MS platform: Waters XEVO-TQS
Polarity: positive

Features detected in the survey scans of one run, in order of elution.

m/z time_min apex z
101.277 0.49 2.6e6 -
132.016 0.49 2.3e6 -
161.794 0.49 2.2e6 -
147.642 0.49 1.9e6 -
173.897 0.49 1.6e6 -
175.114 0.53 2.6e6 -
126.253 0.53 2.1e6 -
159.297 0.53 2.0e6 -
116.327 0.56 2.2e6 -
199.255 0.56 2.2e6 -
126.317 0.56 2.2e6 -
193.748 0.56 2.2e6 -
195.093 0.56 1.8e6 -
220.835 0.56 1.8e6 -
161.730 0.56 1.7e6 -
234.987 0.56 1.7e6 -
140.918 0.56 1.4e6 -
126.765 0.59 1.8e6 -
195.349 0.59 1.7e6 -
126.957 0.59 1.6e6 -
132.273 0.59 1.6e6 -
127.213 0.63 3.7e6 -
293.000 0.63 3.5e6 -
145.849 0.63 2.5e6 -
147.386 0.63 2.4e6 -
127.790 0.63 2.3e6 -
128.366 0.63 2.2e6 -
69.320 0.63 2.0e6 -
148.026 0.63 1.8e6 -
127.854 0.63 1.8e6 -
74.764 0.63 1.7e6 -
142.583 0.63 1.6e6 -
348.833 0.63 1.5e6 -
194.645 0.63 1.3e6 -
117.543 0.66 2.5e6 -
125.933 0.66 2.0e6 -
387.250 0.66 1.9e6 -
157.183 0.66 1.8e6 -
141.878 0.66 1.8e6 -
199.191 0.66 1.6e6 -
141.750 0.66 1.5e6 -
174.602 0.66 1.4e6 -
193.812 0.70 2.1e6 -
126.061 0.70 2.0e6 -
125.869 0.70 1.7e6 -
118.696 0.70 1.7e6 -
293.064 0.70 1.6e6 -
118.952 0.70 1.3e6 -
130.351 0.73 2.8e6 -
116.775 0.73 2.4e6 -
115.878 0.73 1.7e6 -
222.628 0.73 1.6e6 -
97.819 0.73 1.6e6 -
143.351 0.73 1.6e6 -
162.242 0.73 1.5e6 -
349.218 0.76 2.8e6 -
146.361 0.76 2.1e6 -
132.080 0.76 2.1e6 -
292.872 0.76 1.8e6 -
158.016 0.76 1.5e6 -
132.657 0.76 1.3e6 -
280.386 0.80 2.4e6 -
292.936 0.80 2.4e6 -
85.587 0.80 1.9e6 -
293.192 0.80 1.9e6 -
222.500 0.80 1.9e6 -
141.238 0.80 1.9e6 -
157.055 0.80 1.9e6 -
159.169 0.80 1.7e6 -
132.144 0.80 1.6e6 -
148.474 0.80 1.5e6 -
179.212 0.80 1.5e6 -
112.740 0.83 2.5e6 -
120.105 0.83 1.8e6 -
117.351 0.83 1.7e6 -
158.784 0.87 2.2e6 -
133.617 0.87 2.1e6 -
88.341 0.87 2.1e6 -
193.876 0.87 1.7e6 -
116.006 0.87 1.6e6 -
146.169 0.87 1.6e6 -
128.238 0.87 1.5e6 -
181.646 0.87 1.5e6 -
157.119 0.90 2.5e6 -
182.030 0.90 2.1e6 -
132.977 0.90 1.8e6 -
74.700 0.90 1.8e6 -
142.775 0.90 1.7e6 -
161.922 0.90 1.6e6 -
189.010 0.90 1.4e6 -
278.465 0.90 1.3e6 -
147.386 0.93 2.6e6 -
85.779 0.97 2.4e6 -
148.666 0.97 2.1e6 -
292.744 0.97 2.1e6 -
140.982 0.97 1.9e6 -
75.212 0.97 1.8e6 -
147.834 0.97 1.7e6 -
145.657 0.97 1.7e6 -
181.710 1.00 2.9e6 -
222.436 1.00 2.8e6 -
75.148 1.00 2.3e6 -
182.158 1.04 3.0e6 -
138.869 1.04 1.7e6 -
102.430 1.07 3.8e6 -
86.291 1.07 3.2e6 -
149.179 1.07 2.7e6 -
86.099 1.07 2.5e6 -
160.385 1.07 2.3e6 -
116.135 1.07 2.2e6 -
138.933 1.07 2.1e6 -
143.223 1.07 2.0e6 -
292.808 1.07 1.9e6 -
220.707 1.10 4.2e6 -
170.631 1.10 3.0e6 -
182.094 1.10 2.7e6 -
280.450 1.10 2.5e6 -
177.483 1.10 2.4e6 -
222.500 1.10 1.9e6 -
128.430 1.10 1.8e6 -
131.248 1.14 2.1e7 -
131.120 1.14 2.0e7 -
131.312 1.14 1.8e7 -
85.331 1.14 3.8e6 -
221.668 1.14 2.9e6 -
142.967 1.14 2.6e6 -
132.144 1.14 2.6e6 -
86.227 1.14 2.5e6 -
116.199 1.14 2.3e6 -
87.508 1.14 2.2e6 -
126.765 1.14 2.1e6 -
220.835 1.17 6.2e6 -
296.137 1.17 5.2e6 -
221.027 1.17 4.2e6 -
296.073 1.17 3.8e6 -
129.711 1.17 3.5e6 -
295.881 1.17 3.5e6 -
295.689 1.17 3.5e6 -
131.952 1.17 3.1e6 -
116.711 1.17 3.1e6 -
223.268 1.17 2.9e6 -
129.583 1.17 2.6e6 -
115.814 1.17 2.3e6 -
147.770 1.17 2.1e6 -
131.376 1.21 1.4e7 -
220.899 1.21 5.3e6 -
221.155 1.21 4.4e6 -
220.771 1.21 4.4e6 -
221.283 1.21 4.2e6 -
220.963 1.21 4.1e6 -
296.201 1.21 3.9e6 -
222.756 1.21 3.6e6 -
222.884 1.21 3.5e6 -
295.753 1.21 3.5e6 -
295.945 1.21 3.3e6 -
222.820 1.21 3.2e6 -
220.643 1.21 3.1e6 -
131.824 1.21 3.1e6 -
298.122 1.21 2.8e6 -
178.508 1.21 2.6e6 -
132.080 1.21 2.6e6 -
193.748 1.21 2.0e6 -
222.948 1.24 3.7e6 -
220.579 1.24 3.6e6 -
97.050 1.24 3.1e6 -
100.701 1.24 2.7e6 -
181.966 1.24 2.6e6 -
199.319 1.24 2.6e6 -
117.031 1.27 5.0e6 -
117.223 1.27 4.4e6 -
117.095 1.27 4.4e6 -
117.287 1.27 4.2e6 -
223.204 1.27 3.9e6 -
116.967 1.27 3.8e6 -
222.692 1.27 3.4e6 -
222.564 1.27 3.2e6 -
113.381 1.27 3.1e6 -
113.253 1.27 3.0e6 -
220.515 1.27 2.9e6 -
116.839 1.27 2.8e6 -
131.888 1.27 2.7e6 -
222.628 1.27 2.3e6 -
125.036 1.27 2.2e6 -
131.056 1.31 2.0e7 -
131.184 1.31 1.8e7 -
134.322 1.31 4.5e6 -
170.759 1.31 3.4e6 -
223.076 1.31 2.9e6 -
194.773 1.31 2.9e6 -
99.484 1.31 2.6e6 -
133.169 1.31 2.5e6 -
181.902 1.31 2.3e6 -
224.101 1.34 1.0e7 -
223.973 1.34 9.5e6 -
224.229 1.34 9.2e6 -
224.293 1.34 8.6e6 -
224.357 1.34 8.6e6 -
223.653 1.34 6.9e6 -
133.617 1.34 3.3e6 -
295.817 1.34 2.9e6 -
181.774 1.34 2.4e6 -
224.037 1.38 9.4e6 -
223.781 1.38 9.3e6 -
86.996 1.38 9.0e6 -
223.909 1.38 8.4e6 -
86.676 1.38 8.1e6 -
100.957 1.38 5.0e6 -
133.745 1.38 4.6e6 -
134.130 1.38 4.5e6 -
83.538 1.38 4.3e6 -
223.589 1.38 4.2e6 -
85.971 1.38 3.7e6 -
223.140 1.38 3.7e6 -
83.153 1.38 3.3e6 -
224.549 1.38 3.3e6 -
82.833 1.38 3.2e6 -
82.641 1.38 2.6e6 -
224.485 1.41 5.8e6 -
129.199 1.41 4.0e6 -
101.277 1.41 4.0e6 -
127.149 1.41 3.0e6 -
223.717 1.44 8.1e6 -
134.002 1.44 6.1e6 -
100.765 1.44 4.9e6 -
100.445 1.44 4.6e6 -
133.873 1.44 4.5e6 -
140.021 1.44 3.2e6 -
113.573 1.44 3.2e6 -
133.553 1.44 3.0e6 -
83.217 1.44 2.8e6 -
179.020 1.44 2.0e6 -
239.085 1.48 9.2e6 -
238.829 1.48 8.8e6 -
239.405 1.48 8.4e6 -
239.149 1.48 8.4e6 -
239.213 1.48 8.0e6 -
238.957 1.48 7.7e6 -
224.421 1.48 6.6e6 -
238.701 1.48 6.5e6 -
239.469 1.48 6.1e6 -
85.075 1.48 5.1e6 -
84.946 1.48 4.6e6 -
134.194 1.48 4.5e6 -
134.066 1.48 4.5e6 -
127.726 1.48 4.4e6 -
134.258 1.48 4.1e6 -
101.213 1.48 4.1e6 -
84.626 1.48 3.9e6 -
85.843 1.48 3.5e6 -
125.100 1.48 3.5e6 -
84.690 1.48 3.5e6 -
126.893 1.48 2.8e6 -
239.021 1.51 9.9e6 -
238.893 1.51 9.6e6 -
239.341 1.51 9.1e6 -
238.765 1.51 8.4e6 -
239.277 1.51 7.7e6 -
113.189 1.51 5.1e6 -
114.149 1.51 5.0e6 -
113.829 1.51 5.0e6 -
113.957 1.51 5.0e6 -
84.818 1.51 4.4e6 -
133.681 1.51 4.3e6 -
133.938 1.51 3.9e6 -
69.256 1.51 3.1e6 -
150.395 1.51 2.9e6 -
177.291 1.51 2.9e6 -
194.197 1.51 2.9e6 -
239.533 1.51 2.8e6 -
114.405 1.51 2.8e6 -
126.445 1.51 2.8e6 -
280.386 1.51 2.6e6 -
170.631 1.51 2.5e6 -
199.191 1.51 2.5e6 -
143.223 1.51 2.1e6 -
87.188 1.55 1.1e7 -
87.060 1.55 1.1e7 -
87.124 1.55 9.7e6 -
86.804 1.55 9.4e6 -
86.932 1.55 9.1e6 -
224.165 1.55 8.8e6 -
86.740 1.55 8.7e6 -
86.868 1.55 8.5e6 -
126.125 1.55 7.5e6 -
223.845 1.55 7.4e6 -
87.316 1.55 7.0e6 -
126.317 1.55 6.3e6 -
126.381 1.55 5.5e6 -
114.213 1.55 4.8e6 -
86.548 1.55 4.4e6 -
171.144 1.55 4.3e6 -
114.341 1.55 4.2e6 -
114.277 1.55 4.1e6 -
127.085 1.55 3.3e6 -
129.903 1.55 3.1e6 -
129.775 1.55 3.0e6 -
83.089 1.55 3.0e6 -
148.666 1.55 2.7e6 -
227.046 1.58 1.1e8 -
227.367 1.58 1.0e8 -
226.918 1.58 1.0e8 -
227.431 1.58 9.9e7 -
226.854 1.58 9.2e7 -
226.790 1.58 7.7e7 -
227.495 1.58 7.6e7 -
226.726 1.58 7.2e7 -
226.662 1.58 5.5e7 -
227.559 1.58 4.7e7 -
227.623 1.58 2.6e7 -
228.199 1.58 2.0e7 -
228.071 1.58 1.9e7 -
226.598 1.58 1.9e7 -
227.687 1.58 1.9e7 -
227.943 1.58 1.8e7 -
228.263 1.58 1.8e7 -
228.327 1.58 1.8e7 -
227.751 1.58 1.6e7 -
228.135 1.58 1.6e7 -
228.007 1.58 1.6e7 -
228.391 1.58 1.5e7 -
227.879 1.58 1.3e7 -
227.815 1.58 1.3e7 -
87.252 1.58 7.0e6 -
114.085 1.58 5.6e6 -
96.730 1.58 5.2e6 -
87.764 1.58 3.6e6 -
222.436 1.58 3.4e6 -
132.913 1.58 2.9e6 -
128.174 1.61 7.3e6 -
128.046 1.61 7.1e6 -
127.982 1.61 7.0e6 -
128.238 1.61 6.6e6 -
85.203 1.61 5.4e6 -
85.139 1.61 5.1e6 -
85.010 1.61 4.5e6 -
127.662 1.61 4.5e6 -
84.562 1.61 4.3e6 -
149.115 1.61 3.9e6 -
138.997 1.61 3.7e6 -
139.061 1.61 3.5e6 -
83.025 1.61 2.8e6 -
328.216 1.61 2.8e6 -
283.267 1.65 1.2e7 -
112.997 1.65 6.8e6 -
112.804 1.65 5.0e6 -
114.021 1.65 4.8e6 -
84.754 1.65 4.5e6 -
100.893 1.65 4.4e6 -
150.075 1.65 4.4e6 -
98.075 1.65 4.3e6 -
145.465 1.65 3.5e6 -
154.110 1.65 3.5e6 -
235.563 1.65 2.9e6 -
97.178 1.65 2.7e6 -
138.933 1.65 2.6e6 -
283.075 1.68 1.1e7 -
283.139 1.68 1.1e7 -
283.331 1.68 1.0e7 -
283.395 1.68 8.9e6 -
282.947 1.68 8.3e6 -
128.110 1.68 7.2e6 -
127.918 1.68 7.1e6 -
127.854 1.68 6.8e6 -
194.773 1.68 5.3e6 -
195.349 1.68 5.3e6 -
195.093 1.68 5.2e6 -
113.893 1.68 5.1e6 -
98.203 1.68 4.9e6 -
100.637 1.68 4.9e6 -
195.285 1.68 4.6e6 -
133.809 1.68 4.5e6 -
97.819 1.68 4.4e6 -
98.139 1.68 4.2e6 -
327.768 1.68 4.1e6 -
128.814 1.68 4.0e6 -
98.267 1.68 3.7e6 -
98.331 1.68 3.6e6 -
99.100 1.68 3.4e6 -
97.755 1.68 2.7e6 -
327.832 1.68 2.7e6 -
176.651 1.68 2.7e6 -
127.213 1.68 2.5e6 -
330.073 1.68 2.4e6 -
154.302 1.68 2.4e6 -
111.203 1.72 1.5e7 -
110.883 1.72 1.3e7 -
110.947 1.72 1.2e7 -
194.965 1.72 9.6e6 -
195.029 1.72 8.9e6 -
86.612 1.72 7.4e6 -
194.901 1.72 6.0e6 -
194.837 1.72 6.0e6 -
195.157 1.72 5.8e6 -
195.221 1.72 5.8e6 -
194.709 1.72 5.2e6 -
195.413 1.72 4.7e6 -
327.896 1.72 4.5e6 -
194.581 1.72 4.3e6 -
194.645 1.72 4.2e6 -
113.701 1.72 4.2e6 -
